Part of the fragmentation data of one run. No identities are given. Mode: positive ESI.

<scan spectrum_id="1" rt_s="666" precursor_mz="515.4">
<peak_mz>149.3 159.0 242.9 243.9 251.1 301.2 310.9 342.9 348.9 364.8 379.9 382.8 393.0 401.2 407.8 413.3 422.8 427.7 428.8 452.9 453.9 469.3 507.3 512.3 512.5 513.4 515.4 515.4</peak_mz>
<intensity>35 43 30 37 34 39 31 30 28 41 30 54 35 34 39 33 27 37 27 34 28 38 35 30 28 100 84 32</intensity>
</scan>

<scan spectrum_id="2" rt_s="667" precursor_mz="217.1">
<peak_mz>105.6 110.5 133.0 161.1 167.6 170.0 171.1 173.1 187.2 200.9 201.1 215.1 217.0 217.1</peak_mz>
<intensity>12 12 16 12 2 13 15 11 11 9 14 3 6 100</intensity>
</scan>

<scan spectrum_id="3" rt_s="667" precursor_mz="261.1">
<peak_mz>113.4 160.4 178.6 192.9 206.1 230.1 237.1 245.1 248.1 259.1 259.2 261.1</peak_mz>
<intensity>25 31 35 33 28 27 9 18 23 26 11 100</intensity>
</scan>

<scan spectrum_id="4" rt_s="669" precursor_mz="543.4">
<peak_mz>110.5 141.2 204.1 226.8 226.9 256.9 295.3 299.3 322.9 344.1 357.1 371.2 392.0 409.2 429.9 430.8 452.8 459.8 477.1 481.8 483.6 497.4 498.9 508.8 540.4 540.9 543.4 543.4</peak_mz>
<intensity>34 41 30 20 29 41 40 24 31 24 20 20 20 38 35 20 36 20 19 18 18 25 21 25 69 26 100 32</intensity>
</scan>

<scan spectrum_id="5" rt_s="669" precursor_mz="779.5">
<peak_mz>186.8 213.1 371.2 392.8 402.8 422.9 435.8 445.3 449.1 480.3 528.8 593.7 600.8 604.1 641.2 643.8 647.4 653.8 663.8 670.8 675.2 681.2 723.2 735.8 738.9 777.6 777.8 779.5</peak_mz>
<intensity>37 43 44 42 37 41 39 38 36 51 44 37 40 36 39 36 40 37 42 43 50 36 43 39 36 100 36 59</intensity>
</scan>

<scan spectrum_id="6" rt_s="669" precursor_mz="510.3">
<peak_mz>155.1 170.0 197.0 216.9 227.0 230.8 240.9 288.9 306.9 308.9 311.1 345.8 371.2 373.2 379.1 381.8 382.8 384.2 445.0 447.1 450.8 466.9 489.8 507.2 507.8 508.2 508.3 510.3</peak_mz>
<intensity>25 30 28 29 28 30 29 31 29 27 33 33 29 27 29 36 31 28 30 40 27 29 43 27 51 33 31 100</intensity>
</scan>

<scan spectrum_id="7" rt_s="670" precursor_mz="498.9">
<peak_mz>105.6 140.4 154.4 177.6 216.8 227.0 227.9 242.9 259.9 275.2 294.9 322.9 340.9 344.9 362.3 362.9 397.1 430.9 431.9 436.9 438.2 452.2 457.1 475.3 496.3 496.8 497.3 499.1</peak_mz>
<intensity>19 16 17 19 16 100 16 20 22 19 43 35 18 17 20 77 16 17 18 25 18 19 21 16 30 40 45 22</intensity>
</scan>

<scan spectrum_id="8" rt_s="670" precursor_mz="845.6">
<peak_mz>228.2 266.0 270.0 309.8 362.9 473.8 491.8 516.3 517.8 523.8 575.8 586.7 615.9 630.2 667.8 669.8 712.7 742.3 754.8 756.6 761.7 778.6 780.7 782.2 783.7 793.8 841.5 845.6</peak_mz>
<intensity>42 33 30 30 32 42 36 42 37 41 34 36 46 38 31 38 32 32 33 34 34 33 56 31 31 47 33 100</intensity>
</scan>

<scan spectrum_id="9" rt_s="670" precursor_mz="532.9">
<peak_mz>123.9 135.0 159.0 190.9 222.9 227.0 241.9 243.9 266.0 301.2 312.0 329.2 330.9 371.2 374.2 398.9 400.9 419.9 428.8 447.1 450.8 465.2 466.2 483.9 514.8 521.9 532.9 533.0</peak_mz>
<intensity>40 34 45 31 31 100 34 40 32 30 34 31 32 33 32 44 30 31 33 35 45 35 39 38 37 43 45 31</intensity>
</scan>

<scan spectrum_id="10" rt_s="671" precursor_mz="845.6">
<peak_mz>265.5 273.2 323.2 402.9 429.2 501.8 548.3 576.9 621.2 639.8 660.2 665.2 673.9 710.1 724.3 742.7 744.6 752.2 752.8 771.7 774.2 777.6 790.7 794.9 807.9 814.6 841.6 845.6</peak_mz>
<intensity>41 39 45 29 30 29 28 32 30 36 36 41 30 30 36 32 30 32 28 30 30 38 29 28 34 28 30 100</intensity>
</scan>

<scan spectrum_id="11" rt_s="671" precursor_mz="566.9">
<peak_mz>110.5 159.0 184.9 201.2 227.0 228.0 257.0 266.0 294.2 294.9 295.0 296.9 296.9 322.9 323.9 362.9 362.9 382.9 384.0 400.8 430.9 431.9 458.8 493.7 499.4 564.6 564.8 565.3</peak_mz>
<intensity>24 51 20 22 100 21 26 21 22 53 21 20 22 23 26 21 66 20 22 20 56 39 21 25 22 35 29 22</intensity>
</scan>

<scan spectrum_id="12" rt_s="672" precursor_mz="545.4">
<peak_mz>242.9 271.0 290.3 302.9 344.8 362.9 371.2 388.0 391.3 430.8 434.8 462.2 465.3 475.0 479.4 480.1 480.8 484.8 501.9 510.8 522.8 528.8 542.3 543.4 543.6 545.4 545.4 545.5</peak_mz>
<intensity>21 16 13 14 19 15 17 20 18 17 16 12 28 18 12 20 25 14 15 22 15 19 20 49 18 100 26 17</intensity>
</scan>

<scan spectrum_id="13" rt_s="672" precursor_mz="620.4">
<peak_mz>222.9 310.7 399.2 418.9 420.2 420.9 422.8 452.4 484.8 485.4 485.9 489.8 499.8 508.8 510.9 516.8 519.3 529.8 531.8 550.5 557.4 573.7 617.3 617.4 618.3 618.4 618.5 620.4</peak_mz>
<intensity>51 36 47 53 47 44 45 38 43 35 47 38 35 35 35 45 48 38 67 37 37 38 96 59 46 56 44 100</intensity>
</scan>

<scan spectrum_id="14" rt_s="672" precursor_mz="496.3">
<peak_mz>127.2 176.0 227.0 228.0 242.6 271.0 294.9 295.1 310.9 345.2 362.9 363.9 370.9 382.8 401.8 425.1 429.1 447.8 448.1 451.3 453.8 455.1 455.3 457.1 457.4 458.1 494.6 496.3</peak_mz>
<intensity>17 12 100 17 12 13 14 9 12 15 38 15 10 14 13 15 12 13 12 10 14 10 13 19 11 15 19 14</intensity>
</scan>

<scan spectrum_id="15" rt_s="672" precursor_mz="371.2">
<peak_mz>246.9 249.1 256.9 284.8 301.2 302.9 304.9 305.9 324.3 324.9 325.9 335.1 341.2 343.2 365.8 368.4 368.6 369.1 369.2 369.3 369.4 371.2</peak_mz>
<intensity>36 22 36 41 36 55 48 43 41 28 40 42 39 35 26 42 20 21 17 52 71 100</intensity>
</scan>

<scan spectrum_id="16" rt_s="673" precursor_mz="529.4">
<peak_mz>135.0 175.4 222.9 227.0 262.9 266.0 283.9 308.9 309.9 323.9 338.8 352.9 360.8 362.9 373.2 377.4 397.9 421.8 459.3 463.2 464.8 485.3 496.3 526.3 527.4 527.4 529.4 529.4</peak_mz>
<intensity>47 34 55 38 49 36 33 51 31 53 43 42 36 44 31 31 49 60 33 53 44 47 35 36 53 43 100 43</intensity>
</scan>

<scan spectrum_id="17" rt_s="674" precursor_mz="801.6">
<peak_mz>109.1 216.9 227.0 330.9 362.9 368.2 398.9 409.3 463.9 466.7 468.5 502.7 516.6 523.8 563.7 598.4 663.9 691.5 693.7 706.8 707.2 709.2 711.2 711.8 741.2 754.7 761.8 801.6</peak_mz>
<intensity>17 21 19 19 17 18 19 19 18 21 19 18 19 24 21 20 19 23 18 22 24 21 18 24 23 22 22 100</intensity>
</scan>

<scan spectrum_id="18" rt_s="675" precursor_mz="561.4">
<peak_mz>155.2 184.9 230.3 241.9 252.1 262.9 308.9 310.9 348.9 364.8 373.1 383.9 398.9 399.0 425.1 425.9 429.9 431.9 446.9 493.2 497.1 499.8 513.5 515.8 525.4 529.3 559.4 561.4</peak_mz>
<intensity>31 23 41 32 21 24 25 25 24 25 28 25 28 23 45 24 25 24 33 35 21 24 28 33 30 32 100 69</intensity>
</scan>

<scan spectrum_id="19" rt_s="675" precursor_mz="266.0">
<peak_mz>130.0 137.2 145.4 188.1 195.0 198.0 218.9 225.2 238.1 239.9 248.2 252.2 266.1 266.2 266.2</peak_mz>
<intensity>100 33 35 7 24 31 20 31 17 32 30 30 26 27 29</intensity>
</scan>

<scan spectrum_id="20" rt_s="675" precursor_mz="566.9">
<peak_mz>159.0 160.0 227.0 243.9 248.9 253.0 256.9 266.0 294.9 322.9 323.9 362.9 363.0 371.2 419.2 423.8 429.8 430.9 444.8 458.8 459.8 518.9 523.7 532.4 533.3 538.8 563.4 567.1</peak_mz>
<intensity>18 18 47 14 18 17 17 21 24 14 15 100 15 21 19 19 16 43 17 20 16 14 21 22 14 16 15 15</intensity>
</scan>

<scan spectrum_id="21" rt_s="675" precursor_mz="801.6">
<peak_mz>159.0 226.9 364.9 415.9 419.8 436.2 454.8 487.9 490.8 511.3 515.7 548.8 555.3 564.7 566.9 595.9 655.8 663.1 681.7 702.7 733.5 733.8 734.2 739.2 756.7 798.4 801.5 801.6</peak_mz>
<intensity>20 47 14 19 17 14 16 17 14 16 16 15 16 22 19 15 14 14 16 16 15 15 24 16 19 21 18 100</intensity>
</scan>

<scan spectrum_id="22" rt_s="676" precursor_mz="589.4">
<peak_mz>97.9 205.9 245.9 252.9 266.9 292.2 300.9 322.9 360.9 368.8 388.2 401.8 421.1 453.9 461.1 472.2 477.8 543.8 548.8 554.4 554.9 568.7 584.8 587.3 587.4 587.5 589.4 589.7</peak_mz>
<intensity>31 40 34 28 52 27 42 35 31 36 35 35 31 34 35 30 40 31 35 36 35 43 36 34 51 43 100 36</intensity>
</scan>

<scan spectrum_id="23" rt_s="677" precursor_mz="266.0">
<peak_mz>114.9 125.1 126.4 129.0 130.0 131.7 172.0 198.0 218.9 228.2 244.9 250.7 254.9 264.2 266.0 266.1 266.2</peak_mz>
<intensity>5 31 17 40 100 18 45 29 66 43 39 10 25 29 27 31 43</intensity>
</scan>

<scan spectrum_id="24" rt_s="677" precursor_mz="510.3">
<peak_mz>122.7 200.9 204.1 242.9 253.0 306.9 308.9 311.2 318.8 335.2 340.0 363.8 394.8 395.8 398.8 398.9 421.2 444.8 448.8 450.8 469.3 470.2 473.3 490.8 507.3 507.3 508.3 510.3</peak_mz>
<intensity>38 36 28 37 71 44 34 43 36 48 51 35 38 31 40 28 29 44 49 29 33 42 45 29 31 31 61 100</intensity>
</scan>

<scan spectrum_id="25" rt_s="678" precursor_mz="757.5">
<peak_mz>175.1 186.1 325.5 336.6 406.9 415.3 419.1 430.9 467.3 473.3 506.8 524.8 541.8 554.8 575.8 612.5 641.9 643.9 644.8 665.8 681.8 696.7 713.8 720.7 731.7 756.0 757.5 757.6</peak_mz>
<intensity>37 46 47 38 37 41 40 65 40 44 40 42 33 34 34 35 33 34 37 34 35 34 34 47 38 43 100 35</intensity>
</scan>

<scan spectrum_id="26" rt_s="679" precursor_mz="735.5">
<peak_mz>182.9 227.0 240.9 251.9 257.0 278.9 292.2 362.9 395.9 419.8 424.5 437.2 437.9 464.9 532.8 550.8 563.4 565.3 603.7 645.3 650.3 666.2 669.3 677.2 695.1 733.5 735.5 735.5</peak_mz>
<intensity>31 32 51 39 33 32 35 51 31 33 31 38 32 46 33 36 32 44 38 33 43 35 41 41 32 50 100 34</intensity>
</scan>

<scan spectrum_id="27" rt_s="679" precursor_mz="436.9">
<peak_mz>106.9 121.0 175.0 242.9 243.6 253.9 256.9 268.0 270.1 280.9 308.9 308.9 320.9 322.9 325.9 351.2 357.1 367.2 370.9 371.2 372.2 388.9 393.0 395.2 399.2 435.2 435.3 437.2</peak_mz>
<intensity>31 50 39 30 23 28 33 41 44 36 30 40 31 26 25 40 18 37 39 33 29 19 38 32 27 31 46 100</intensity>
</scan>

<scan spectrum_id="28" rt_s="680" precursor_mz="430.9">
<peak_mz>96.0 111.7 122.8 125.7 159.0 191.9 198.5 227.0 227.3 228.0 230.9 292.9 294.9 299.9 311.3 313.0 334.7 347.9 360.1 362.9 389.3 428.3 429.3 429.3 431.2 431.3 431.3</peak_mz>
<intensity>15 24 12 9 33 12 11 100 14 14 5 8 11 11 16 9 7 18 10 9 18 25 15 11 16 11 5</intensity>
</scan>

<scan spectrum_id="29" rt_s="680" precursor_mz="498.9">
<peak_mz>159.0 162.0 182.9 184.9 227.0 228.0 266.0 283.9 287.2 294.9 296.9 300.9 302.3 362.9 362.9 366.4 390.9 404.5 420.4 457.1 461.4 496.3 496.8 497.2 497.3 499.2 499.2 499.3</peak_mz>
<intensity>25 13 14 16 100 17 29 12 11 15 10 12 12 12 41 14 11 13 16 13 12 15 14 17 14 13 12 16</intensity>
</scan>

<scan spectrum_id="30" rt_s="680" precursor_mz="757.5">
<peak_mz>218.9 227.0 327.9 352.2 357.1 379.9 408.4 447.9 461.9 469.9 475.8 485.3 498.8 498.9 512.8 524.7 555.8 556.8 584.8 585.7 618.8 636.2 641.3 656.7 676.7 680.7 755.6 757.5</peak_mz>
<intensity>28 31 23 37 26 27 26 21 21 24 21 19 20 21 21 26 19 20 22 20 21 20 22 32 27 21 21 100</intensity>
</scan>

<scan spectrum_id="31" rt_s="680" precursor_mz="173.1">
<peak_mz>108.0 140.0 144.1 145.1 146.1 151.0 155.7 159.1 160.1 160.4 173.1 173.1</peak_mz>
<intensity>83 67 77 70 61 67 38 48 44 20 100 72</intensity>
</scan>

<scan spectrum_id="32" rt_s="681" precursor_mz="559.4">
<peak_mz>161.0 184.9 185.0 216.9 222.9 240.3 242.9 244.9 262.9 271.9 280.9 282.9 284.9 285.0 312.9 330.9 352.9 357.2 362.9 376.9 444.9 466.9 468.5 506.3 524.9 545.4 555.4 559.4</peak_mz>
<intensity>41 32 36 65 34 34 32 32 35 51 35 39 32 35 71 32 37 69 33 32 45 34 40 37 37 35 37 100</intensity>
</scan>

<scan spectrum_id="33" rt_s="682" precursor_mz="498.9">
<peak_mz>148.0 159.0 210.0 218.9 227.0 228.0 229.0 266.0 294.9 300.9 304.9 307.7 322.9 323.9 344.1 362.9 390.9 413.3 420.8 431.9 433.3 475.4 490.8 496.3 496.8 496.9 497.3 497.4</peak_mz>
<intensity>18 30 15 14 100 14 13 16 13 11 14 11 22 12 16 52 16 11 13 11 11 12 14 14 27 14 16 15</intensity>
</scan>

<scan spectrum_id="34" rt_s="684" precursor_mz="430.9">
<peak_mz>96.5 141.0 155.5 157.1 159.0 181.0 195.1 198.8 213.3 227.0 228.0 252.9 255.9 282.9 300.9 301.9 312.3 314.9 355.2 368.9 389.2 428.3 429.3 429.3 431.2 431.2 431.3 431.3</peak_mz>
<intensity>9 8 8 12 10 11 9 7 7 100 9 7 7 7 7 12 9 9 10 7 7 7 10 16 7 8 13 9</intensity>
</scan>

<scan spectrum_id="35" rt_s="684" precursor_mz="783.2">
<peak_mz>108.0 166.3 174.9 224.7 296.0 359.9 399.9 469.3 470.8 475.3 482.7 488.8 495.3 515.9 518.8 534.3 544.8 570.8 576.4 598.5 643.8 672.9 692.8 716.2 740.5 780.5 781.2 783.2</peak_mz>
<intensity>24 23 23 25 26 21 23 27 23 21 23 31 29 23 30 20 23 24 30 26 21 20 22 22 20 30 75 100</intensity>
</scan>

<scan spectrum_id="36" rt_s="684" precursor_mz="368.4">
<peak_mz>103.6 105.2 121.1 133.0 138.7 166.1 217.9 234.9 240.9 252.9 256.9 284.3 292.8 302.6 308.5 319.9 368.3 368.4 368.5</peak_mz>
<intensity>23 19 10 25 34 27 35 20 19 14 20 22 22 24 15 20 27 100 24</intensity>
</scan>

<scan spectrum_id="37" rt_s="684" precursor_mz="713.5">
<peak_mz>159.0 227.0 262.9 264.9 295.2 310.0 311.9 330.9 357.2 365.1 373.2 374.9 384.4 393.8 448.8 495.3 513.3 533.3 553.3 575.1 582.9 598.3 646.8 670.8 710.5 711.4 713.5 713.5</peak_mz>
<intensity>17 24 22 25 21 18 20 19 29 23 18 19 22 19 19 18 26 20 22 20 25 22 20 25 18 23 20 100</intensity>
</scan>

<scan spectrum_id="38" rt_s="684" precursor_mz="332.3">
<peak_mz>112.9 130.0 141.3 141.4 154.2 159.0 169.3 172.1 174.1 191.2 232.5 241.6 242.6 248.3 266.0 289.2 289.2 315.2 316.1 327.2 332.2 332.2 332.3 332.4 332.7</peak_mz>
<intensity>4 26 26 11 3 28 3 26 29 24 11 29 8 35 30 15 6 12 24 33 28 31 100 27 24</intensity>
</scan>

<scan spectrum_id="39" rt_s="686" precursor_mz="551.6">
<peak_mz>153.0 193.2 227.0 229.6 238.2 240.9 255.0 263.0 298.3 306.9 330.9 346.0 349.0 368.8 381.2 382.8 420.8 445.8 455.9 468.6 480.3 518.3 519.3 546.8 548.4 548.8 551.6 551.9</peak_mz>
<intensity>12 21 31 13 15 12 16 17 24 13 13 23 14 15 13 19 17 15 13 14 13 21 15 13 13 18 100 13</intensity>
</scan>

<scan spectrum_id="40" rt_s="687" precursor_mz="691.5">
<peak_mz>213.1 218.9 226.9 237.1 271.1 301.2 363.9 400.2 402.9 410.3 420.9 422.9 426.9 431.9 463.8 469.9 488.9 501.3 502.8 525.3 555.3 598.8 625.8 635.8 638.8 643.4 687.4 691.5</peak_mz>
<intensity>29 29 22 21 26 27 23 22 30 29 31 41 26 25 26 23 27 30 22 23 30 28 25 27 27 23 26 100</intensity>
</scan>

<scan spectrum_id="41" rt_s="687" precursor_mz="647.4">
<peak_mz>159.0 184.9 226.9 240.9 242.9 243.7 243.9 280.9 308.9 313.9 330.9 352.9 371.2 376.9 398.9 433.0 447.9 452.8 462.4 577.4 584.8 603.9 609.4 645.5 645.9 647.4 647.5 647.7</peak_mz>
<intensity>33 35 60 28 31 31 33 30 29 33 33 28 30 35 29 34 57 35 35 35 32 30 43 46 33 47 100 31</intensity>
</scan>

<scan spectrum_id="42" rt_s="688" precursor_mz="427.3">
<peak_mz>128.4 142.9 143.8 145.6 157.1 158.9 159.0 215.1 220.2 225.8 227.0 227.0 227.1 268.9 312.3 338.8 342.8 357.1 358.2 359.9 362.9 385.2 397.2 412.2 425.3 425.4 425.8 427.3</peak_mz>
<intensity>10 54 35 46 43 23 70 21 16 38 100 19 20 22 29 26 52 41 37 23 28 35 10 27 42 38 50 89</intensity>
</scan>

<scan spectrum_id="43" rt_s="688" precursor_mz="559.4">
<peak_mz>159.0 240.9 292.0 308.9 309.9 312.9 322.9 322.9 330.9 343.1 357.1 358.1 359.9 376.9 405.8 444.9 446.9 466.9 472.9 491.1 529.8 553.1 555.4 557.4 557.4 557.5 559.4 559.5</peak_mz>
<intensity>41 39 31 27 29 20 20 20 28 25 32 23 25 25 20 24 23 31 22 20 36 22 24 29 44 20 100 21</intensity>
</scan>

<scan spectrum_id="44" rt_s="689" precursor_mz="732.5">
<peak_mz>227.0 242.9 252.9 266.0 315.2 352.9 380.9 405.8 419.2 427.3 437.9 459.9 467.4 476.8 495.5 498.9 515.9 574.9 631.8 635.2 647.8 648.8 654.0 677.8 679.2 727.5 728.1 732.5</peak_mz>
<intensity>38 37 30 32 33 45 40 35 28 37 30 31 37 32 32 37 27 29 34 35 28 29 30 35 34 34 38 100</intensity>
</scan>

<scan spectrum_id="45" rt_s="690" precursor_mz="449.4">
<peak_mz>134.1 147.5 159.0 184.9 184.9 186.1 227.0 242.9 243.9 247.5 343.1 379.9 380.1 383.1 383.8 384.9 385.2 400.8 447.1 449.2 449.3 449.4</peak_mz>
<intensity>37 9 82 74 81 65 100 72 75 61 61 68 65 49 33 79 37 81 63 56 70 72</intensity>
</scan>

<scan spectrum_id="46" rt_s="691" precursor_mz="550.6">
<peak_mz>130.0 156.4 177.1 227.0 266.0 302.9 313.2 344.8 381.2 382.8 402.0 416.8 418.9 419.4 434.9 436.9 462.9 481.4 483.1 484.8 508.8 520.1 541.3 547.3 548.3 548.4 550.4 550.6</peak_mz>
<intensity>33 20 34 20 24 27 23 24 37 21 24 25 18 22 24 20 18 22 23 19 21 19 23 29 40 24 18 100</intensity>
</scan>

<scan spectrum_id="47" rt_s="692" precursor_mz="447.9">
<peak_mz>121.3 153.6 159.0 174.9 216.9 227.0 227.0 227.6 242.9 243.9 247.2 266.9 282.2 309.0 311.1 331.0 332.9 337.1 353.9 363.9 379.1 445.2 445.3 446.2 446.3 447.8 448.2</peak_mz>
<intensity>38 4 50 25 19 28 9 11 100 34 39 31 8 35 25 22 37 40 30 41 29 26 29 18 34 21 17</intensity>
</scan>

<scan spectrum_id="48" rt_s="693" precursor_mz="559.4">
<peak_mz>142.9 159.0 184.9 218.9 222.9 226.9 246.9 255.9 269.2 280.9 324.9 326.9 331.9 354.9 357.1 385.2 401.8 444.9 466.9 480.8 484.9 493.1 496.8 517.2 523.3 525.8 557.4 559.4</peak_mz>
<intensity>33 38 27 22 33 34 25 25 33 22 28 28 24 24 35 27 22 32 48 22 29 38 32 29 33 25 25 100</intensity>
</scan>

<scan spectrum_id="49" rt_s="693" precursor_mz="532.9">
<peak_mz>119.0 139.0 159.0 227.0 277.9 283.0 285.9 293.2 304.2 313.0 333.2 342.8 362.3 362.9 363.9 383.9 393.9 427.2 432.4 439.8 471.8 489.8 513.4 529.5 530.4 531.3 531.3 532.8</peak_mz>
<intensity>100 58 83 54 71 61 71 68 83 93 88 66 64 54 80 81 61 58 54 81 59 58 80 54 71 59 69 64</intensity>
</scan>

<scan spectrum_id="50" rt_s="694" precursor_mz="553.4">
<peak_mz>243.9 244.9 263.2 274.9 283.1 294.9 313.2 331.1 355.3 362.9 385.9 390.8 391.8 406.0 422.9 483.3 498.8 512.7 550.5 550.5 550.6 551.4 551.4 551.6 553.4 553.4 553.5 553.6</peak_mz>
<intensity>16 16 30 15 17 16 23 16 15 15 16 16 15 18 17 16 15 16 16 17 100 40 16 32 66 27 17 16</intensity>
</scan>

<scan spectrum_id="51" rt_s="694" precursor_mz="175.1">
<peak_mz>102.2 107.1 108.1 114.5 120.3 132.1 143.1 145.1 146.1 154.0 157.1 158.1 159.1 160.1 161.0 161.1 167.8 173.1 175.1</peak_mz>
<intensity>36 9 8 37 28 24 43 28 34 33 34 31 33 26 23 32 26 36 100</intensity>
</scan>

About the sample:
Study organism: Montastraea annularis
Mass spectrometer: maXis
Study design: Microbial isolates associated with the coral Montastraea annularis were profiled by mass spectrometry for molecular networking. The runs include isolate extracts, a media blank and a solvent blank.
Method: maXis
Title: M annularis microbial community isolates
MassIVE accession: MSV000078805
